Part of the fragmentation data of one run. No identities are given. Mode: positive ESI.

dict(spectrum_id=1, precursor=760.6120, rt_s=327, ms2=[(760.611, 999), (575.503, 443), (498.377, 365), (576.509, 252), (499.378, 227), (236.134, 125), (480.368, 119), (184.057, 116), (263.221, 60), (671.529, 59), (577.508, 58), (350.261, 53), (758.591, 49), (313.270, 38), (239.223, 29), (337.264, 29), (500.381, 29), (237.135, 26)])

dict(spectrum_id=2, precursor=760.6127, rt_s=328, ms2=[(760.613, 999), (575.500, 529), (498.374, 488), (576.505, 215), (499.376, 129), (236.135, 115), (480.369, 102), (184.054, 100), (671.518, 89), (577.510, 62), (758.587, 53), (500.381, 44), (481.367, 42), (237.142, 39), (163.989, 39), (263.225, 34), (123.093, 30), (144.079, 29)])

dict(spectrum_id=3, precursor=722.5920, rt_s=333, ms2=[(722.597, 999), (460.364, 269), (236.135, 168), (498.379, 81), (461.367, 78), (184.054, 60), (599.509, 57), (442.351, 56), (499.372, 50), (481.363, 48), (621.476, 46), (401.228, 43), (437.182, 39), (263.218, 39)])

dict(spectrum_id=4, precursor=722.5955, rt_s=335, ms2=[(722.596, 999), (460.360, 351), (498.375, 160), (442.349, 99), (461.360, 69), (719.504, 51), (474.376, 50), (184.057, 49), (144.079, 48), (621.498, 46), (456.358, 44), (480.366, 44), (599.489, 43), (236.136, 42), (389.232, 33), (95.060, 31)])

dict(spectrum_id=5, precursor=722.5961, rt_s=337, ms2=[(722.592, 999), (460.357, 298), (461.362, 193), (236.134, 122), (498.376, 122), (144.079, 52), (396.250, 49), (719.484, 47), (443.345, 42), (599.502, 38), (621.493, 37), (480.379, 36), (499.373, 30), (303.112, 29)])

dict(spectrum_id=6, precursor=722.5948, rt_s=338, ms2=[(722.597, 999), (460.358, 545), (498.376, 176), (236.136, 112), (135.095, 64), (480.367, 61), (442.347, 47), (461.357, 46), (484.369, 45), (462.361, 34), (437.181, 33)])

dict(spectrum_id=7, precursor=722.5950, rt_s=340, ms2=[(722.596, 999), (460.360, 149), (236.132, 127), (498.377, 88), (442.349, 83), (144.082, 56), (480.363, 56), (237.139, 38), (461.358, 37), (499.384, 36), (720.461, 32), (466.339, 23), (120.945, 22), (720.583, 22), (146.983, 22)])

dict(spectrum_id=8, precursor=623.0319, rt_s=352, ms2=[(623.032, 999), (540.004, 812), (477.985, 293), (558.015, 261), (475.987, 234), (455.982, 199), (393.962, 174), (413.971, 131), (331.945, 119), (415.971, 96), (541.005, 77), (457.976, 68), (351.951, 64), (329.947, 55), (289.934, 54), (333.941, 45), (125.967, 44), (353.946, 42)])

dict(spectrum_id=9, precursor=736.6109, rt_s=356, ms2=[(736.612, 999), (474.376, 441), (734.596, 260), (236.134, 193), (498.375, 174), (475.378, 134), (599.505, 129), (456.365, 93), (499.377, 60), (480.366, 60), (600.506, 51), (496.358, 44), (144.082, 33), (184.056, 29), (306.265, 23), (457.371, 22), (476.385, 22), (162.093, 20)])

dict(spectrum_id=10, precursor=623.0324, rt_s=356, ms2=[(623.032, 999), (540.004, 820), (477.987, 331), (558.016, 267), (455.983, 188), (475.991, 182), (393.963, 178), (413.973, 120), (331.940, 100), (541.006, 89), (415.967, 81), (351.951, 75), (457.978, 73), (289.930, 63), (329.949, 55)])

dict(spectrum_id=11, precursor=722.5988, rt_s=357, ms2=[(722.597, 999), (460.361, 299), (461.362, 140), (498.374, 138), (236.134, 119), (442.349, 69), (499.375, 50), (480.368, 40), (621.495, 35), (481.362, 26), (144.078, 24), (443.346, 24), (599.500, 23), (120.941, 20), (600.514, 16), (263.224, 15), (457.219, 14), (462.376, 13)])

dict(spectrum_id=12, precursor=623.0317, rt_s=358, ms2=[(623.033, 999), (540.003, 846), (477.986, 326), (558.015, 225), (455.982, 180), (393.963, 155), (475.987, 132), (415.965, 124), (413.969, 103), (541.006, 85), (331.944, 79), (351.952, 60), (289.934, 49), (373.952, 49), (457.979, 45)])

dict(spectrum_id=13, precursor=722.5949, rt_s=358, ms2=[(722.595, 999), (460.358, 309), (498.374, 151), (236.134, 124), (461.363, 111), (480.364, 61), (442.343, 44), (499.378, 40), (474.377, 34), (443.348, 29), (621.486, 26), (462.366, 22), (622.491, 21), (162.090, 15), (109.077, 14), (600.505, 14), (719.458, 13), (484.352, 12)])

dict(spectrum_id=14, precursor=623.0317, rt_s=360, ms2=[(623.031, 999), (540.003, 768), (477.984, 297), (558.013, 283), (475.991, 161), (393.965, 141), (413.968, 127), (541.004, 115), (331.945, 114), (415.965, 106), (455.980, 74), (351.950, 64), (289.933, 60), (457.973, 47), (325.196, 46), (353.947, 41), (125.967, 37)])

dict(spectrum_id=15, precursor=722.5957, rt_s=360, ms2=[(722.596, 999), (460.358, 329), (236.136, 150), (498.373, 90), (461.363, 89), (442.346, 48), (499.381, 34), (480.361, 33), (474.379, 27), (462.364, 26), (621.487, 24), (144.080, 22), (599.506, 19), (443.352, 18), (719.468, 15), (622.498, 14), (337.194, 12), (600.505, 12)])

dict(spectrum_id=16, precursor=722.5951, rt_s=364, ms2=[(722.595, 999), (460.359, 347), (461.363, 123), (498.376, 120), (236.133, 109), (480.365, 47), (442.348, 44), (499.382, 23), (621.475, 22), (462.369, 19), (237.137, 19), (474.374, 17), (443.359, 16), (599.505, 15), (144.079, 14), (720.579, 14), (600.509, 13), (484.358, 13)])

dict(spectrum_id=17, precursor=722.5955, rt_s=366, ms2=[(722.595, 999), (460.360, 353), (498.375, 145), (236.134, 116), (461.362, 102), (442.347, 70), (480.365, 36), (474.381, 28), (621.489, 26), (499.379, 25), (600.509, 18), (599.505, 18), (443.354, 17), (144.081, 16), (162.093, 16), (481.368, 14), (237.140, 13), (484.353, 13)])

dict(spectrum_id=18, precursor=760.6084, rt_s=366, ms2=[(760.612, 999), (575.502, 852), (184.055, 676), (498.376, 483), (576.506, 480), (758.592, 380), (671.524, 283), (672.522, 165), (236.137, 125), (499.379, 121), (480.370, 113), (573.487, 104), (313.262, 103), (500.395, 93), (496.362, 85), (757.584, 79), (263.223, 78), (350.259, 75)])

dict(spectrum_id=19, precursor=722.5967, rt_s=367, ms2=[(722.595, 999), (460.360, 314), (498.376, 130), (236.133, 119), (461.364, 98), (442.346, 51), (499.379, 47), (480.363, 41), (474.379, 29), (621.488, 22), (443.351, 21), (144.080, 21), (293.197, 17), (599.507, 16), (484.356, 13), (462.362, 13), (481.365, 11), (623.492, 11)])

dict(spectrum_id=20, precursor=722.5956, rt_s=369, ms2=[(722.595, 999), (460.359, 391), (236.135, 146), (498.375, 128), (461.361, 126), (442.348, 53), (480.362, 41), (499.379, 38), (474.374, 25), (443.353, 24), (144.081, 20), (462.366, 19), (237.135, 14), (621.482, 13), (719.460, 13), (599.504, 12), (120.941, 11), (622.492, 11)])

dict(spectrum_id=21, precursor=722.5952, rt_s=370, ms2=[(722.595, 999), (460.359, 368), (236.134, 159), (498.374, 148), (461.362, 94), (442.345, 70), (499.377, 58), (480.365, 51), (237.137, 25), (474.377, 24), (621.488, 21), (462.364, 16), (599.505, 15), (144.080, 15), (443.351, 14), (481.365, 12), (500.382, 10), (484.361, 9)])

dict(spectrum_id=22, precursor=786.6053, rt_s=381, ms2=[(184.055, 999), (599.502, 208), (600.506, 117), (185.058, 116), (786.603, 72), (783.575, 56), (207.982, 48), (784.589, 33), (601.513, 24), (337.265, 24), (263.223, 24), (350.265, 21)])

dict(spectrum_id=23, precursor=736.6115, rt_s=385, ms2=[(736.610, 999), (474.375, 360), (498.375, 145), (236.134, 140), (475.379, 102), (456.363, 58), (499.381, 45), (734.592, 42), (480.363, 39), (733.584, 21), (476.377, 18), (144.080, 17), (481.370, 17), (184.054, 16), (457.371, 16), (599.505, 13), (237.136, 10), (162.093, 9)])

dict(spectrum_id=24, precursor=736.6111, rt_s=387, ms2=[(736.611, 999), (474.375, 444), (236.135, 141), (498.375, 139), (475.379, 112), (456.363, 60), (499.379, 54), (734.592, 47), (480.363, 45), (733.583, 25), (476.380, 23), (144.080, 22), (237.138, 17), (184.055, 17), (481.369, 17), (599.502, 16), (162.094, 14), (457.367, 11)])

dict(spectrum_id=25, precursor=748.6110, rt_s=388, ms2=[(748.611, 999), (486.375, 291), (561.485, 197), (745.583, 168), (498.373, 164), (746.595, 163), (658.513, 132), (184.056, 117), (236.133, 110), (487.377, 84), (484.365, 67), (659.513, 62), (499.380, 58), (468.362, 58), (480.364, 55), (488.384, 40), (144.080, 39), (562.487, 37)])

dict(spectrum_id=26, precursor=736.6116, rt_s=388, ms2=[(736.611, 999), (474.375, 350), (498.375, 146), (236.134, 129), (475.378, 124), (456.363, 54), (480.364, 41), (734.592, 39), (499.379, 38), (733.582, 28), (184.054, 24), (237.138, 22), (144.080, 21), (476.382, 21), (481.369, 14), (457.364, 13), (500.385, 11), (599.505, 11)])

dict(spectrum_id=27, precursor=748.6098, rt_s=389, ms2=[(748.610, 999), (486.374, 311), (561.485, 266), (498.374, 223), (746.595, 211), (236.133, 150), (562.486, 114), (745.581, 105), (487.376, 105), (184.055, 99), (658.512, 94), (488.384, 87), (480.368, 73), (484.361, 62), (548.511, 44), (653.472, 43), (276.255, 39), (485.363, 34)])

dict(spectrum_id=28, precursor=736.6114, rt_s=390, ms2=[(736.611, 999), (474.374, 402), (236.134, 159), (498.375, 147), (475.378, 115), (456.364, 59), (499.379, 56), (480.363, 36), (733.585, 35), (734.595, 34), (144.081, 28), (481.366, 24), (476.381, 22), (237.138, 19), (457.367, 19), (184.055, 17), (162.092, 13), (500.385, 12)])

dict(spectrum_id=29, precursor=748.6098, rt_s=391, ms2=[(748.612, 999), (486.377, 217), (746.595, 193), (561.484, 192), (498.375, 168), (236.134, 151), (745.580, 93), (487.379, 92), (566.516, 88), (184.054, 81), (499.376, 80), (468.368, 69), (658.505, 69), (484.357, 66), (562.491, 65), (548.496, 43), (549.508, 40), (277.243, 35)])

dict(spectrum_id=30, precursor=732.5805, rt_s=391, ms2=[(474.375, 999), (498.376, 470), (732.581, 390), (236.135, 357), (475.377, 208), (184.055, 163), (456.365, 149), (480.363, 142), (499.379, 100), (470.342, 94), (144.080, 49), (481.368, 30), (457.371, 28), (496.359, 26), (452.331, 24), (645.505, 23), (471.345, 22), (237.135, 21)])

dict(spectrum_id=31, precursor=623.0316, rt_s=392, ms2=[(623.031, 999), (540.003, 874), (477.985, 334), (558.016, 302), (475.990, 191), (455.983, 169), (393.961, 159), (415.967, 141), (413.974, 97), (541.009, 88), (331.940, 84), (457.980, 76), (289.934, 69), (351.948, 59), (290.917, 53), (267.930, 41), (287.936, 40)])

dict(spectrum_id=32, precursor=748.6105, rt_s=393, ms2=[(748.611, 999), (561.488, 304), (486.374, 244), (746.597, 227), (498.374, 176), (236.133, 146), (184.055, 127), (562.491, 119), (487.383, 95), (480.360, 67), (499.371, 66), (658.513, 54), (488.384, 53), (563.498, 50), (745.582, 49), (484.365, 47), (653.468, 42), (485.362, 37)])

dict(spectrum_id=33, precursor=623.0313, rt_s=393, ms2=[(623.033, 999), (540.004, 769), (477.985, 310), (558.013, 273), (475.988, 158), (393.961, 134), (455.983, 122), (413.970, 109), (541.002, 98), (415.966, 76), (289.930, 65), (353.947, 52), (331.944, 52), (457.980, 45), (351.953, 41), (290.914, 37), (291.930, 35), (371.958, 34)])

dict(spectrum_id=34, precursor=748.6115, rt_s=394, ms2=[(748.611, 999), (486.375, 354), (561.485, 301), (746.592, 194), (236.132, 175), (498.375, 147), (184.054, 144), (562.491, 123), (484.362, 80), (499.375, 74), (487.376, 61), (468.369, 56), (488.396, 55), (480.363, 51), (225.206, 46), (658.518, 45), (745.578, 44), (577.512, 43)])

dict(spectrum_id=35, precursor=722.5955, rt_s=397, ms2=[(722.594, 999), (460.358, 416), (236.135, 165), (498.376, 156), (621.484, 155), (599.502, 119), (622.488, 107), (499.376, 88), (720.579, 85), (461.360, 79), (600.510, 68), (719.466, 63), (623.493, 57), (720.469, 49), (480.365, 49), (474.373, 45), (442.346, 45), (484.360, 39)])

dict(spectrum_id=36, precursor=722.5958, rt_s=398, ms2=[(722.596, 999), (460.358, 329), (621.485, 192), (236.132, 144), (498.375, 118), (720.578, 100), (599.503, 92), (461.363, 84), (622.487, 68), (499.378, 66), (719.461, 63), (474.376, 63), (442.352, 54), (600.505, 53), (623.492, 48), (719.633, 42), (144.082, 42), (120.942, 42)])

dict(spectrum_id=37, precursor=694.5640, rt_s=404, ms2=[(599.502, 999), (432.326, 724), (694.561, 700), (364.277, 629), (194.085, 560), (158.061, 501), (340.278, 454), (600.508, 374), (456.324, 279), (337.267, 277), (433.330, 258), (597.487, 254), (365.281, 217), (263.222, 215), (575.500, 195), (460.363, 163), (414.316, 154), (236.139, 148)])

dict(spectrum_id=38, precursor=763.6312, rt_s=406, ms2=[(184.055, 999), (760.608, 802), (575.501, 645), (498.376, 601), (761.613, 427), (763.630, 380), (576.505, 309), (500.389, 205), (499.376, 150), (577.512, 108), (673.527, 108), (236.137, 101), (480.365, 85), (185.058, 72), (501.396, 65), (350.262, 63), (759.593, 62), (237.138, 59)])

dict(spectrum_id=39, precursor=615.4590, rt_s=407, ms2=[(615.459, 999), (335.207, 150), (613.445, 87), (319.208, 60), (336.208, 57)])

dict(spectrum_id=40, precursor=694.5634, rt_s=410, ms2=[(599.502, 999), (364.276, 758), (694.562, 646), (194.086, 524), (432.328, 478), (158.061, 440), (340.279, 328), (575.505, 321), (597.489, 319), (600.507, 229), (456.328, 223), (460.360, 202), (433.330, 178), (109.077, 173), (337.266, 139), (148.076, 133), (576.498, 131), (245.213, 129)])

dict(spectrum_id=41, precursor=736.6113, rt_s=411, ms2=[(736.611, 999), (474.375, 386), (498.376, 155), (236.135, 140), (475.379, 115), (456.365, 57), (480.365, 47), (499.379, 43), (476.380, 20), (144.080, 19), (457.368, 17), (481.367, 17), (237.137, 17), (734.594, 14), (500.383, 9), (597.486, 9), (163.988, 9)])

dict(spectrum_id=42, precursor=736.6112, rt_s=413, ms2=[(736.611, 999), (474.375, 371), (236.134, 142), (498.375, 140), (475.378, 112), (456.364, 54), (499.379, 49), (480.364, 43), (144.080, 20), (476.382, 20), (457.368, 18), (481.368, 15), (163.988, 12), (734.595, 12), (237.138, 12), (500.387, 10), (597.485, 10), (575.500, 9)])

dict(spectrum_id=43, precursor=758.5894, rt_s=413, ms2=[(184.055, 999), (758.594, 507), (498.375, 184), (671.523, 166), (496.360, 80), (672.526, 71), (575.502, 66), (236.135, 53), (499.380, 52), (185.058, 46), (497.362, 35), (480.363, 31), (576.504, 28), (756.563, 23), (684.554, 21)])

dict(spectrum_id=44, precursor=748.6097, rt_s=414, ms2=[(748.613, 999), (746.596, 904), (561.483, 309), (498.376, 245), (236.135, 183), (484.359, 167), (488.391, 162), (486.377, 149), (562.492, 120), (466.347, 97), (604.536, 86), (485.364, 79), (565.397, 79), (745.605, 64), (577.504, 63), (184.055, 62), (653.468, 55), (337.272, 53)])

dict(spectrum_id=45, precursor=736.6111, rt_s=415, ms2=[(736.611, 999), (474.375, 358), (498.376, 156), (236.135, 141), (475.378, 113), (456.362, 57), (499.379, 48), (480.364, 39), (476.382, 22), (144.080, 18), (734.594, 16), (457.369, 15), (237.138, 14), (163.988, 14), (597.487, 13), (162.093, 13), (481.367, 12), (500.382, 10)])

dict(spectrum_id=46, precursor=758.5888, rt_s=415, ms2=[(184.055, 999), (758.593, 517), (498.376, 162), (671.523, 143), (496.360, 87), (672.525, 69), (185.058, 65), (236.135, 59), (499.379, 56), (575.500, 56), (497.365, 33), (480.366, 33), (756.559, 31), (576.506, 28), (684.558, 20)])

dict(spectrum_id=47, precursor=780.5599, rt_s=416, ms2=[(184.054, 999), (146.960, 323), (780.567, 239), (597.485, 154), (207.981, 148), (693.510, 130), (721.477, 99), (598.490, 84), (575.503, 83), (694.512, 79), (778.539, 78), (719.472, 70), (695.516, 66), (762.629, 66), (599.492, 64), (595.474, 61), (185.058, 61), (576.503, 53)])

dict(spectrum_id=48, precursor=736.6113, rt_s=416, ms2=[(736.611, 999), (474.375, 383), (498.376, 140), (236.135, 130), (475.378, 109), (456.365, 51), (499.379, 49), (480.365, 42), (144.081, 25), (476.382, 21), (237.137, 15), (457.367, 14), (500.383, 13), (163.988, 13), (481.369, 12), (734.597, 12), (162.093, 10), (597.484, 9)])

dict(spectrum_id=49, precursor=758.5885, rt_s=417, ms2=[(184.055, 999), (758.594, 546), (498.377, 195), (671.524, 158), (496.359, 95), (672.527, 73), (185.059, 61), (236.135, 57), (499.378, 54), (575.502, 42), (480.367, 35), (497.362, 27), (684.554, 27), (500.385, 24), (478.346, 23), (576.503, 22), (756.562, 21)])

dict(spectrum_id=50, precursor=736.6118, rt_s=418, ms2=[(736.612, 999), (474.375, 342), (498.376, 136), (236.134, 115), (475.378, 99), (456.363, 46), (499.379, 39), (480.365, 37), (476.380, 22), (144.080, 16), (734.596, 15), (481.368, 15), (457.368, 13), (237.138, 12), (163.988, 10), (597.486, 8), (162.092, 8)])

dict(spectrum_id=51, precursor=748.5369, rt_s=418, ms2=[(748.537, 999), (746.598, 53), (561.484, 15), (498.372, 14), (484.357, 12), (236.136, 9), (496.323, 9), (562.495, 6), (318.230, 5), (730.521, 5)])

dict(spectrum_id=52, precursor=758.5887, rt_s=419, ms2=[(184.055, 999), (758.594, 386), (498.375, 151), (671.523, 136), (672.527, 77), (185.058, 60), (496.360, 54), (236.134, 51), (575.501, 50), (499.378, 46), (480.366, 27)])

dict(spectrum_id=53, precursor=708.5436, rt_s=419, ms2=[(474.375, 999), (472.356, 425), (236.133, 359), (276.256, 270), (475.378, 257), (446.342, 220), (551.328, 159), (454.346, 136), (470.345, 130), (456.363, 116), (252.220, 102), (473.362, 102), (663.447, 100), (262.242, 93), (144.080, 82), (471.356, 82), (706.562, 78), (447.345, 77)])

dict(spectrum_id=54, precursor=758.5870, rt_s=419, ms2=[(184.055, 999), (758.593, 335), (671.525, 142), (498.376, 126), (672.529, 66), (185.058, 60), (236.134, 54), (496.359, 46), (575.501, 45), (499.379, 43), (480.365, 28)])

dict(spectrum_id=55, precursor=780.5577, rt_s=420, ms2=[(184.055, 999), (146.960, 215), (780.559, 184), (721.479, 127), (597.490, 122), (598.491, 75), (722.488, 69), (693.512, 64), (207.981, 63), (576.504, 52), (575.503, 51), (762.632, 48), (695.526, 40), (595.473, 38), (185.058, 38), (599.493, 37), (723.487, 28), (697.539, 28)])

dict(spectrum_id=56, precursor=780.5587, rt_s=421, ms2=[(184.055, 999), (146.960, 174), (780.557, 145), (597.486, 138), (721.482, 83), (207.982, 67), (575.504, 60), (722.485, 50), (185.059, 42), (693.510, 41), (595.471, 37), (576.499, 35), (598.485, 33), (762.622, 30), (695.526, 30), (694.507, 28), (124.977, 28), (778.537, 24)])

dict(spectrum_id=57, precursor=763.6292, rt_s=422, ms2=[(760.611, 999), (184.055, 574), (761.615, 566), (498.374, 440), (575.502, 244), (499.379, 194), (763.625, 183), (236.133, 169), (576.507, 115), (500.390, 109), (185.058, 109), (480.363, 96), (673.529, 90), (761.489, 48), (760.492, 47), (577.510, 44), (501.397, 44), (672.527, 43)])

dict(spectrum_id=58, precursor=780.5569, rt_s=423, ms2=[(184.055, 999), (146.960, 127), (207.982, 105), (780.555, 103), (597.484, 64), (721.479, 63), (575.499, 48), (185.057, 41), (86.069, 35), (722.484, 31), (598.489, 30), (693.508, 29), (695.523, 24)])

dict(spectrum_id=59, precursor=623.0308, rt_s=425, ms2=[(623.032, 999), (540.003, 908), (558.018, 352), (477.986, 318), (475.986, 207), (393.967, 172), (455.982, 137), (413.973, 97), (415.963, 97), (331.942, 94), (541.010, 91), (125.968, 75), (351.947, 65), (289.936, 58), (416.968, 56), (287.935, 54), (457.982, 52), (310.988, 46)])

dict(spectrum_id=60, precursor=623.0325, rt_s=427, ms2=[(623.031, 999), (540.003, 722), (477.986, 264), (558.018, 180), (393.966, 134), (455.982, 109), (415.967, 94), (475.993, 89), (413.969, 88), (541.006, 87), (351.951, 44), (331.944, 43), (269.924, 42), (289.928, 37), (329.947, 35)])

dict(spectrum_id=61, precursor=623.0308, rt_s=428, ms2=[(623.029, 999), (540.003, 824), (477.985, 388), (558.012, 199), (393.963, 195), (455.982, 180), (475.988, 150), (415.966, 133), (541.004, 129), (331.946, 116), (351.951, 61), (413.968, 60), (289.934, 55), (329.954, 49), (416.966, 45), (395.954, 44)])

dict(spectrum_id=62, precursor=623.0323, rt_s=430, ms2=[(623.031, 999), (540.005, 872), (477.986, 269), (558.016, 260), (475.990, 220), (393.964, 182), (413.969, 143), (455.983, 131), (541.004, 111), (331.940, 101), (289.931, 85), (415.964, 83), (457.974, 59), (621.414, 56), (287.939, 56), (125.968, 47), (351.945, 44), (290.908, 41)])

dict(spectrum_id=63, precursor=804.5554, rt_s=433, ms2=[(146.961, 999), (621.484, 844), (804.557, 763), (745.483, 598), (622.489, 328), (599.501, 246), (746.485, 244), (623.499, 214), (747.492, 163), (86.070, 98), (600.507, 82), (748.499, 73), (164.973, 71), (465.232, 66), (624.505, 64), (601.517, 53), (147.961, 36), (263.222, 34)])

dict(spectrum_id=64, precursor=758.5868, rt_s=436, ms2=[(184.055, 999), (758.592, 308), (671.523, 296), (498.376, 267), (672.526, 134), (499.379, 81), (185.058, 68), (236.134, 67), (684.559, 53), (575.503, 50), (480.367, 46), (124.977, 25), (673.528, 25), (685.556, 21), (500.389, 21)])

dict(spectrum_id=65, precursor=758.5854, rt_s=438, ms2=[(184.055, 999), (758.593, 376), (671.525, 325), (498.375, 285), (672.528, 141), (499.382, 82), (236.134, 62), (480.366, 49), (185.058, 49), (684.556, 47), (575.503, 42), (673.532, 27), (685.555, 24), (496.359, 24), (500.393, 23)])

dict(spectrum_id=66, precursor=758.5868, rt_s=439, ms2=[(184.055, 999), (758.592, 346), (498.375, 322), (671.525, 315), (672.525, 153), (499.379, 98), (480.366, 78), (236.135, 77), (185.058, 71), (684.553, 62), (575.505, 61), (673.535, 37), (500.387, 32), (576.510, 30), (685.559, 28), (496.359, 22), (124.977, 20), (481.366, 20)])

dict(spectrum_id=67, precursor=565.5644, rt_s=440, ms2=[(310.299, 999), (282.266, 880), (299.295, 234), (327.328, 219), (283.269, 192), (309.315, 166), (281.282, 157), (311.302, 141), (328.333, 70), (565.565, 55), (312.314, 47), (300.298, 33), (563.327, 22), (563.381, 22), (284.277, 21), (123.055, 20)])

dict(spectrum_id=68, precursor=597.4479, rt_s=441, ms2=[(597.447, 999), (317.197, 185), (319.219, 21), (295.146, 18), (318.205, 17), (595.303, 9), (303.220, 9), (310.297, 9), (569.830, 9), (281.286, 9), (327.320, 9)])

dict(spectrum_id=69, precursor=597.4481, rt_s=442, ms2=[(597.448, 999), (317.198, 194), (318.201, 42), (151.093, 7), (319.207, 7), (310.303, 7), (261.132, 6), (123.019, 6)])

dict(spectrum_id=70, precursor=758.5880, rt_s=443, ms2=[(184.054, 999), (758.592, 446), (498.376, 427), (671.523, 387), (672.527, 190), (499.380, 146), (236.135, 112), (480.362, 74), (684.551, 60), (185.058, 54), (673.532, 54), (575.501, 41), (685.559, 36), (496.362, 35), (500.387, 25), (144.082, 24), (576.503, 22), (497.361, 21)])

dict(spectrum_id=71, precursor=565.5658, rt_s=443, ms2=[(282.268, 999), (310.300, 856), (299.295, 248), (311.303, 208), (283.272, 187), (309.316, 183), (281.283, 172), (327.325, 170), (565.563, 110), (300.295, 69), (328.330, 38), (312.306, 30)])

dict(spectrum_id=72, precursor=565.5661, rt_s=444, ms2=[(310.300, 999), (282.267, 949), (299.294, 243), (309.317, 202), (327.328, 197), (283.271, 195), (311.303, 191), (281.283, 170), (565.564, 76), (328.333, 54), (300.296, 48), (284.277, 33), (563.376, 30), (547.553, 25), (312.310, 24)])

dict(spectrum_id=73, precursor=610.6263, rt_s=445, ms2=[(282.266, 999), (310.301, 680), (299.294, 456), (565.566, 390), (327.328, 359), (281.286, 276), (311.301, 239), (309.315, 162), (566.564, 123), (283.270, 114), (300.300, 107), (328.328, 101), (566.520, 52), (608.409, 44), (263.111, 43), (237.096, 42)])

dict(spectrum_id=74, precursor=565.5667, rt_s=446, ms2=[(310.301, 999), (282.267, 969), (299.293, 270), (327.328, 270), (283.272, 243), (309.317, 210), (281.282, 190), (311.304, 148), (565.570, 85), (328.332, 80), (300.293, 61), (312.313, 45), (276.256, 29), (563.286, 21), (284.276, 20)])

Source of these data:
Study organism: Several mushrooms species
MS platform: impact HD
Run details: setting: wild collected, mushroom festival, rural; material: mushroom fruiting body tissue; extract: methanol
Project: Mount Pisgah Mushrooms 2019 Samples
